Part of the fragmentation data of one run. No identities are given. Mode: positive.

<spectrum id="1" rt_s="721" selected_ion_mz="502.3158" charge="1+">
<mzs>74.0480 88.0260 89.1050 90.1011 119.0461 120.1090 121.0860 135.1010 290.2270</mzs>
<intensities>4 100 27 62 39 7 5 3 3</intensities>
</spectrum>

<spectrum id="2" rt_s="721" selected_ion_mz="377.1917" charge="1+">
<mzs>56.0360 70.9720 81.0040 82.9710 84.0811 94.9830 99.0980 107.1281 109.1260 112.1350 115.1210 121.1491 122.1061 123.0620 125.0730 126.9711 139.0960 142.8930 149.1251 163.1450 164.9871 170.0761 179.1691 198.9601 202.0030 221.0591 234.1061 239.2471 257.2490 261.0690 315.1860 317.2720 321.1660 335.1950 345.1521 359.0830</mzs>
<intensities>28 14 24 31 54 10 14 9 15 14 25 19 32 49 32 13 11 12 22 13 17 24 10 20 17 12 12 16 11 18 11 18 13 100 14 23</intensities>
</spectrum>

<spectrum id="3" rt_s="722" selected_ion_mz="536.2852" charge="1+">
<mzs>72.9691 91.0281 103.9940 122.0031 123.1510 148.9800 167.0090 221.0391 223.0810 239.1420 281.0230 283.0440 299.0360 344.9771 358.9910 415.0691 503.1020</mzs>
<intensities>3 5 5 26 4 16 17 6 7 7 18 4 100 14 12 35 11</intensities>
</spectrum>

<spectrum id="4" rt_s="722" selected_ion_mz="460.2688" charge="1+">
<mzs>72.9481 91.0281 119.0570 120.1411 148.9940 167.0331 225.0260 341.0010 342.9940 359.0380 429.1520</mzs>
<intensities>11 11 12 6 10 9 5 18 4 100 31</intensities>
</spectrum>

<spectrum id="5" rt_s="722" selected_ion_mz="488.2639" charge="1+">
<mzs>57.9660 74.0800 75.0630 98.9990 102.0890 107.0631 119.0751 120.0161 123.0871 133.0480 135.0611 136.0291 417.2360 472.2321</mzs>
<intensities>3 56 15 5 5 4 100 34 3 10 23 8 3 4</intensities>
</spectrum>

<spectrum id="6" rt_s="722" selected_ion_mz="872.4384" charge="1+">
<mzs>119.0951 132.9471 165.9480 171.9260 176.8390 186.2371 201.9030 209.2030 298.7490 327.1021 358.9040 365.2810 415.2201 437.2740 438.2681 440.1071 453.1820 454.7860 455.2241 456.4221 457.0560 462.1890 522.3041 536.0100 563.0710 610.4020 629.1000 641.4090 642.6140 657.9820 667.1950 694.3420 715.0140 779.0440</mzs>
<intensities>100 5 4 4 3 4 7 3 3 6 4 10 11 14 9 22 10 5 12 9 4 4 4 3 10 6 8 4 3 5 4 4 4 4</intensities>
</spectrum>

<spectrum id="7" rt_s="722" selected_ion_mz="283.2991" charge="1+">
<mzs>54.9180 88.0611 119.1011 142.0701</mzs>
<intensities>10 38 6 100</intensities>
</spectrum>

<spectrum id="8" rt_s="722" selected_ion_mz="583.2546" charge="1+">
<mzs>83.9760 102.1421 115.1310 119.0981 120.9870 123.0460 133.0811 166.1350 184.1660 201.9770 216.1200 279.1841 284.1821 284.7500 297.1331 297.9340 298.2550 321.0561 324.2411 325.7440 334.7791 366.7610 417.1490 426.1920 432.9301 437.2240 475.9621 476.2940 476.7171 485.3910 513.3190 533.2850 536.4001 537.1360 547.2391 565.2060</mzs>
<intensities>23 54 8 16 12 64 11 15 24 17 79 12 26 27 84 11 29 11 13 13 51 10 9 10 30 32 12 100 11 36 14 20 10 11 15 17</intensities>
</spectrum>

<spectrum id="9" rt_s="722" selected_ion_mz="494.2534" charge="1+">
<mzs>68.9821 80.0890 80.9640 98.9990 102.0261 110.9690 118.0830 119.0630 120.0390 129.0751 133.0960 134.1010 135.0591 137.0180 147.0701 179.1270 181.1331 182.1330 184.0410 193.1550 202.0350 215.0141 250.1590 251.1021 267.2151 284.1181 285.1510 295.1840 334.8490 335.2701 406.9710 415.2960 431.1750 439.6511 476.2661 485.1951</mzs>
<intensities>16 100 6 7 23 8 6 84 29 10 10 10 35 5 8 7 8 5 10 10 8 6 6 13 6 6 6 7 6 11 9 5 5 6 7 6</intensities>
</spectrum>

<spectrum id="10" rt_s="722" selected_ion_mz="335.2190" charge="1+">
<mzs>56.9441 70.9880 80.9810 84.0060 85.1171 88.9670 95.0530 102.0590 107.0091 121.0250 123.0620 125.0480 133.0470 134.9711 148.9600 151.0611 163.1571 165.0140 166.8900 201.0541 202.0301 203.0851 205.1560 225.0100 235.0551 241.1250 257.0691 261.2031 263.0891 271.0470 277.0610 285.1801 293.7850 294.1940 317.0820 317.3890</mzs>
<intensities>32 25 28 25 31 28 22 16 14 100 55 16 29 16 98 15 18 23 14 18 19 24 24 16 15 36 14 22 13 15 15 17 20 13 41 13</intensities>
</spectrum>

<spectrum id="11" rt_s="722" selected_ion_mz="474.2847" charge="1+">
<mzs>58.9700 60.0171 60.9900 81.0430 119.0670 120.0540 123.1000 133.1220 135.0650 136.0950 172.0651 281.3020 415.3070 416.0860</mzs>
<intensities>5 54 8 3 100 22 6 4 16 8 4 5 4 5</intensities>
</spectrum>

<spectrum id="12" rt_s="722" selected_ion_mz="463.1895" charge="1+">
<mzs>72.9830 73.9660 90.9741 119.0591 120.0440 122.9670 133.0321 135.0220 149.0081 149.9620 167.0580 168.0440 223.0181 224.7600 225.1120 326.0850 329.0470 341.0781 341.9970 343.9801 344.3440 359.0170 360.0081 430.0861 446.2061 463.1931</mzs>
<intensities>8 2 8 3 3 3 4 2 8 2 5 5 4 2 2 2 4 3 9 2 2 23 55 23 2 100</intensities>
</spectrum>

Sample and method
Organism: Homo sapiens
Instrument: Orbitrap Eclipse
Method: MS/MS in quadrupole linear ion trap
Material: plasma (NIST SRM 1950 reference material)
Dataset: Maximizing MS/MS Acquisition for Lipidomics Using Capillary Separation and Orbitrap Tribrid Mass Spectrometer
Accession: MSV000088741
